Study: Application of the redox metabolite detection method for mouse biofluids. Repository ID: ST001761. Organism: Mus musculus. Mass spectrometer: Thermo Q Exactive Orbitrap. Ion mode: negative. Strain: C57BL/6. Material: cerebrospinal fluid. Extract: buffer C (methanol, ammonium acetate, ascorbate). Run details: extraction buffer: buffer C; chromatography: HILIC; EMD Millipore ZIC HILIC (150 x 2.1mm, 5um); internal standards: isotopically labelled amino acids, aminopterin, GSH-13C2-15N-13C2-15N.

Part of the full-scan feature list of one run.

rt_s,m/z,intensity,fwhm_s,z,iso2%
379,219.015,4.5e4,11,-,-
379,152.035,4.0e4,94,-,-
379,116.035,3.8e4,69,-,-
379,140.986,3.6e4,6,-,-
379,157.014,3.0e4,8,-,-
379,74.025,2.4e4,11,-,-
379,123.009,2.0e4,14,-,-
379,385.052,1.8e4,21,-,-
379,341.013,1.8e4,10,-,-
380,401.058,1.0e5,39,1,-
380,187.073,1.3e5,11,-,-
380,336.058,1.2e5,6,1,-
380,203.083,5.7e4,11,-,-
380,503.196,5.2e4,8,1,-
380,215.020,5.1e4,6,-,-
380,116.983,4.4e4,17,-,-
380,257.030,3.7e4,6,-,-
380,367.359,2.9e4,12,-,-
380,409.001,2.2e4,21,-,-
380,112.999,2.1e4,26,-,-
380,233.191,2.0e4,3,-,-
380,289.057,2.0e4,6,-,-
380,112.040,1.9e4,9,-,-
382,390.049,5.1e4,12,-,-
382,363.038,2.7e4,5,-,-
382,409.044,1.6e5,3,1,-
382,126.020,1.2e5,9,-,-
382,257.982,7.3e4,2,-,-
382,298.943,6.3e4,5,-,-
382,330.047,5.7e4,2,-,-
382,88.988,5.5e4,30,-,-
382,306.986,5.0e4,3,-,-
382,408.047,4.7e4,3,-,-
382,381.032,3.3e4,35,-,-
382,126.905,2.8e4,6,-,-
382,94.993,2.6e4,11,-,-
382,159.103,2.5e4,24,-,-
382,208.046,2.4e4,11,-,-
382,217.016,2.2e4,15,-,-
382,291.036,2.2e4,5,-,-
382,393.038,2.0e4,5,-,-
382,174.041,1.9e4,8,-,-
382,311.296,1.9e4,12,-,-
382,367.053,1.9e4,3,-,-
382,143.035,1.8e4,9,-,-
383,273.025,1.1e5,6,1,-
383,96.977,8.8e4,9,-,-
383,103.999,4.8e4,47,-,-
383,164.057,2.8e4,15,-,-
383,93.019,2.7e4,8,-,-
383,516.988,2.6e4,6,-,-
383,338.073,2.4e4,5,-,-
383,337.206,2.3e4,21,-,-
383,149.034,2.2e4,27,-,-
383,127.999,2.0e4,15,-,-
383,300.961,2.0e4,11,-,-
385,272.972,9.1e4,8,-,-
385,326.020,2.9e4,9,-,-
385,80.965,1.2e5,36,-,-
385,106.981,7.7e4,12,-,-
385,320.990,7.6e4,9,-,-
385,335.029,7.2e4,10,-,-
385,125.991,6.7e4,11,-,-
385,315.003,4.4e4,9,-,-
385,79.957,3.6e4,11,-,-
385,224.083,3.2e4,5,-,-
385,199.098,3.1e4,27,-,-
385,228.000,2.2e4,6,-,-
385,127.040,2.1e4,9,-,-
385,324.953,1.9e4,9,-,-
385,360.983,1.8e4,8,-,-
386,246.989,3.2e4,8,-,-
386,277.000,8.9e4,11,-,-
386,339.001,5.7e4,11,-,-
386,159.066,3.1e4,20,-,-
386,144.958,3.0e4,9,-,-
388,119.035,1.5e5,23,-,-
388,146.046,1.0e5,15,-,-
388,146.973,3.9e4,12,-,-
388,130.999,3.4e4,39,-,-
388,122.976,3.1e4,11,-,-
388,199.134,2.8e4,17,-,-
388,124.998,2.7e4,6,-,-
388,130.931,2.5e4,21,-,-
388,269.212,1.8e4,41,-,-
389,297.153,1.4e5,7,1,-
389,189.041,1.0e5,14,-,-
389,392.037,8.7e4,3,1,-
389,309.174,5.7e4,6,-,-
389,340.204,5.2e4,27,-,-
389,172.025,4.9e4,63,-,-
389,266.151,4.8e4,13,-,-
389,363.038,3.8e4,6,-,-
389,408.060,3.5e4,5,-,-
389,373.023,3.3e4,4,-,-
389,196.011,3.0e4,33,-,-
389,244.986,2.9e4,8,-,-
389,258.945,2.8e4,12,-,-
389,361.022,2.7e4,6,-,-
389,74.025,2.5e4,11,-,-
389,410.047,2.5e4,3,-,-
389,166.996,2.3e4,20,-,-
389,132.868,2.3e4,8,-,-
389,299.008,2.2e4,11,-,-
389,256.992,2.1e4,12,-,-
389,166.015,2.0e4,11,-,-
389,166.023,1.9e4,8,-,-
389,389.053,1.8e4,8,-,-
391,289.037,1.2e5,3,-,-
391,330.047,8.6e4,3,-,-
391,298.944,6.2e4,3,-,-
391,426.938,5.8e4,3,-,-
391,520.964,5.2e4,3,-,-
391,364.991,3.4e4,4,-,-
391,302.052,3.1e4,3,-,-
391,152.989,6.6e4,6,-,-
391,169.087,4.1e4,118,-,-
391,134.047,4.1e4,20,-,-
391,124.040,3.2e4,32,-,-
391,123.056,2.9e4,32,-,-
391,169.098,2.6e4,24,-,-
391,230.986,2.0e4,5,-,-
391,429.152,1.9e4,6,-,-
391,242.176,1.8e4,3,-,-
392,353.037,8.0e4,10,1,-
392,131.071,3.2e4,8,-,-
392,93.019,2.8e4,11,-,-
392,121.041,1.9e4,9,-,-
394,242.078,6.4e4,15,-,-
394,149.097,3.7e4,32,-,-
394,232.925,3.4e4,3,-,-
394,156.943,2.6e4,18,-,-
394,92.025,2.3e4,17,-,-
394,176.020,2.1e4,11,-,-
394,162.041,1.8e4,11,-,-
394,217.036,1.8e4,8,-,-
395,163.077,1.8e4,14,-,-
397,390.982,3.1e4,9,-,-
397,130.087,2.4e4,12,-,-
397,93.019,2.3e4,11,-,-
397,165.997,2.2e4,36,-,-
397,304.989,2.1e4,5,-,-
397,187.061,2.0e4,18,-,-
397,145.087,2.0e4,9,-,-
398,348.979,5.8e4,27,-,-
398,235.121,4.3e4,86,-,-
398,93.001,3.2e4,41,-,-
398,392.047,3.0e4,20,-,-
398,173.082,2.7e4,15,-,-
398,251.004,2.6e4,5,-,-
398,96.970,2.5e4,32,-,-
398,112.999,2.2e4,11,-,-
398,206.163,1.8e4,8,-,-
400,387.019,1.0e5,24,-,-
400,191.010,7.0e4,11,-,-
400,270.252,2.8e4,12,-,-
400,131.071,2.7e4,26,-,-
400,213.143,2.4e4,8,-,-
400,167.038,2.1e4,12,-,-
400,123.045,2.1e4,15,-,-
400,144.976,1.9e4,20,-,-
400,113.991,1.9e4,8,-,-
402,196.984,1.3e5,158,-,-
402,159.103,2.4e4,21,-,-
402,223.077,2.1e4,5,-,-
402,227.129,1.9e4,12,-,-
402,199.000,1.8e4,14,-,-
403,129.026,2.5e4,11,-,-
403,212.075,1.9e4,12,-,-
403,241.181,1.9e4,3,-,-
403,77.970,1.9e4,24,-,-
405,191.029,1.1e5,17,-,-
405,306.985,9.7e4,2,-,-
405,191.011,9.0e4,17,-,-
405,129.024,8.8e4,21,-,-
405,372.971,8.2e4,21,-,-
405,619.040,7.6e4,9,1,-
405,281.028,7.5e4,18,1,-
405,191.027,7.3e4,12,-,-
405,427.011,7.1e4,14,-,-
405,409.044,6.9e4,9,-,-
405,129.023,6.0e4,21,-,-
405,217.016,5.8e4,18,-,-
405,173.026,4.7e4,17,-,-
405,408.060,3.9e4,3,-,-
405,373.022,3.6e4,3,-,-
405,275.022,3.1e4,9,-,-
405,509.002,3.1e4,14,-,-
405,153.092,2.5e4,42,-,-
405,404.045,2.4e4,20,-,-
405,112.999,2.0e4,6,-,-
405,627.026,2.0e4,8,-,-
405,408.047,2.0e4,9,-,-
405,337.206,1.9e4,5,-,-
406,343.029,1.7e5,18,1,-
406,293.997,8.5e4,20,-,-
406,361.039,6.1e4,14,-,-
406,425.004,4.6e4,11,-,-
406,318.966,4.4e4,27,-,-
406,448.993,4.1e4,15,-,-
406,143.035,3.5e4,24,-,-
406,641.022,3.4e4,9,-,-
406,421.003,3.2e4,13,-,-
406,149.995,3.0e4,30,-,-
406,388.972,2.6e4,5,-,-
406,366.990,2.4e4,11,-,-
406,313.004,2.2e4,5,-,-
406,80.012,2.0e4,6,-,-
406,601.028,1.9e4,17,-,-
406,153.031,1.9e4,8,-,-
406,268.968,1.8e4,6,-,-
407,243.062,9.6e4,21,-,-
408,96.977,1.1e5,26,-,-
408,145.123,4.3e4,101,-,-
408,423.040,3.9e4,19,-,-
408,161.046,3.5e4,39,-,-
408,185.007,3.3e4,15,-,-
408,159.066,2.9e4,15,-,-
408,371.975,2.3e4,17,-,-
409,152.981,9.6e4,39,-,-
409,129.026,3.4e4,11,-,-
409,96.985,3.3e4,92,-,-
409,137.024,2.7e4,54,-,-
409,141.056,2.4e4,48,-,-
409,125.061,2.1e4,20,-,-
409,125.097,2.1e4,20,-,-
409,133.066,2.1e4,15,-,-
409,295.995,2.0e4,6,-,-
409,151.076,1.9e4,18,-,-
410,304.068,2.2e4,18,-,-
410,275.997,1.9e4,20,-,-
411,252.994,8.6e4,24,-,-
411,365.011,3.1e4,17,-,-
411,261.006,2.8e4,16,-,-
411,299.038,2.3e4,9,-,-
411,149.061,2.2e4,30,-,-
411,340.948,2.0e4,6,-,-
411,275.002,1.9e4,11,-,-
411,223.077,1.8e4,9,-,-
412,306.985,1.7e5,3,-,-
412,257.982,1.4e5,3,-,-
412,298.944,3.4e4,3,-,-
412,152.989,2.9e4,6,-,-
412,426.937,2.4e4,3,-,-
412,211.134,2.3e4,45,-,-
412,163.076,1.8e4,18,-,-
412,353.201,1.8e4,11,-,-
414,96.977,9.6e4,11,-,-
414,151.026,6.7e4,17,-,-
414,327.180,2.1e4,5,-,-
414,212.018,2.0e4,8,-,-
414,130.087,1.9e4,14,-,-
414,299.045,1.9e4,5,-,-
414,283.256,1.9e4,9,-,-
415,305.212,2.9e4,13,-,-
417,173.082,3.5e4,18,-,-
417,93.019,3.4e4,9,-,-
417,233.191,2.8e4,3,-,-
417,369.008,2.6e4,5,-,-
417,184.968,2.5e4,21,-,-
417,168.013,2.2e4,11,-,-
417,104.035,1.9e4,18,-,-
418,152.996,5.7e4,15,-,-
418,257.981,4.8e4,3,-,-
418,192.973,4.2e4,53,-,-
418,258.945,2.9e4,20,-,-
418,121.041,2.4e4,11,-,-
418,236.105,2.1e4,3,-,-
418,262.153,1.8e4,27,-,-
420,276.932,2.2e4,6,-,-
420,164.981,2.1e4,17,-,-
420,213.143,1.8e4,15,-,-
421,187.098,1.1e5,15,-,-
421,178.096,4.2e4,137,-,-
421,258.921,3.8e4,50,-,-
421,173.057,2.0e4,12,-,-
423,111.045,2.8e4,27,-,-
423,157.051,2.2e4,18,-,-
423,207.139,1.9e4,26,-,-
424,116.072,9.4e4,17,-,-
424,188.939,7.8e4,51,-,-
424,204.913,3.4e4,42,-,-
424,113.061,3.3e4,97,-,-
424,137.941,2.5e4,56,-,-
425,244.046,2.2e4,15,-,-
426,330.047,1.7e5,3,-,-
426,390.037,1.5e5,3,-,-
426,138.020,1.5e5,501,-,-
426,124.991,1.1e5,6,-,-
426,409.044,1.1e5,3,-,-
426,86.000,9.4e4,6,-,-
426,122.968,8.0e4,53,-,-
426,217.016,6.8e4,6,-,-
426,390.049,6.0e4,3,-,-
426,127.004,4.9e4,17,-,-
426,174.041,4.5e4,6,-,-
426,332.063,3.7e4,2,-,-
426,134.047,3.6e4,14,-,-
426,266.151,3.5e4,6,-,-
426,212.018,3.2e4,42,-,-
426,294.180,3.1e4,12,-,-
426,234.158,3.0e4,7,-,-
426,196.011,2.9e4,11,-,-
426,222.915,2.8e4,10,-,-
426,169.098,2.7e4,24,-,-
426,221.182,2.5e4,9,-,-
426,167.038,2.3e4,14,-,-
426,125.900,2.3e4,9,-,-
426,132.868,2.1e4,6,-,-
426,130.931,2.1e4,15,-,-
426,238.128,2.1e4,15,-,-
426,123.045,2.0e4,17,-,-
426,223.076,1.8e4,9,-,-
426,228.000,1.8e4,7,-,-
427,228.932,5.7e4,36,-,-
427,347.026,1.5e5,23,1,-
427,275.041,3.0e4,15,-,-
427,212.002,2.5e4,11,-,-
427,320.896,2.4e4,8,-,-
427,460.331,1.8e4,20,-,-
429,215.020,4.9e4,12,-,-
429,116.960,4.3e4,72,-,-
429,91.040,3.2e4,54,-,-
429,294.904,2.3e4,29,-,-
429,251.017,1.9e4,9,-,-
430,265.056,2.9e4,20,-,-
430,151.076,2.7e4,26,-,-
430,234.984,2.6e4,9,-,-
430,100.004,2.6e4,27,-,-
430,149.061,2.5e4,15,-,-
430,105.056,2.2e4,11,-,-
432,152.981,9.8e4,47,-,-
432,156.943,5.2e4,51,-,-
432,93.019,2.7e4,6,-,-
433,391.033,7.5e4,3,-,-
433,409.044,4.9e4,5,-,-
433,408.060,3.6e4,5,-,-
433,390.049,3.0e4,4,-,-
433,167.038,1.9e4,11,-,-
434,306.985,7.9e4,3,-,-
434,257.981,6.3e4,4,-,-
434,330.047,4.5e4,3,-,-
434,332.063,3.2e4,3,-,-
434,302.052,1.9e4,3,-,-
435,140.978,6.2e4,57,-,-
435,105.936,3.4e4,51,-,-
435,132.868,2.6e4,6,-,-
435,364.991,2.1e4,5,-,-
436,117.056,2.3e4,27,-,-
436,298.914,2.2e4,21,-,-
436,131.071,1.9e4,15,-,-
438,220.936,2.5e4,17,-,-
438,114.056,1.8e4,17,-,-
438,172.106,1.8e4,6,-,-
439,162.960,4.7e4,54,-,-
439,166.041,3.7e4,33,-,-
439,143.035,2.4e4,8,-,-
439,97.029,1.8e4,6,-,-
441,218.036,5.5e4,9,-,-
441,206.950,4.6e4,51,-,-
441,420.040,3.2e4,20,-,-
441,93.019,2.7e4,12,-,-
441,199.134,2.3e4,8,-,-
441,310.005,2.3e4,9,-,-
441,137.105,2.1e4,11,-,-
441,244.906,2.0e4,4,-,-
441,289.987,1.8e4,14,-,-
442,330.047,1.5e5,3,-,-
442,305.032,1.3e5,3,-,-
442,120.070,1.2e5,18,-,-
442,228.013,1.0e5,21,-,-
442,332.063,9.6e4,3,-,-
442,391.033,9.3e4,3,-,-
442,320.043,6.9e4,5,-,-
442,208.993,4.8e4,11,-,-
442,406.044,4.4e4,6,-,-
442,232.925,4.2e4,6,-,-
442,152.989,4.1e4,5,-,-
442,279.036,3.5e4,14,-,-
442,114.936,3.5e4,26,-,-
442,185.118,3.4e4,41,-,-
442,304.036,3.3e4,4,-,-
442,390.049,3.2e4,6,-,-
442,364.991,3.1e4,3,-,-
442,409.044,2.6e4,6,-,-
442,304.048,2.4e4,5,-,-
442,322.059,2.4e4,8,-,-
442,249.042,2.1e4,6,-,-
442,355.052,2.1e4,18,-,-
442,125.024,1.8e4,21,-,-
444,159.066,2.6e4,54,-,-
444,187.061,2.5e4,26,-,-
444,94.984,2.0e4,9,-,-
444,180.989,1.9e4,6,-,-
445,200.018,4.3e4,15,-,-
445,149.046,2.3e4,21,-,-
447,221.182,3.1e4,8,-,-
447,127.040,2.7e4,60,-,-
447,143.035,2.1e4,11,-,-
448,180.067,1.1e5,18,-,-
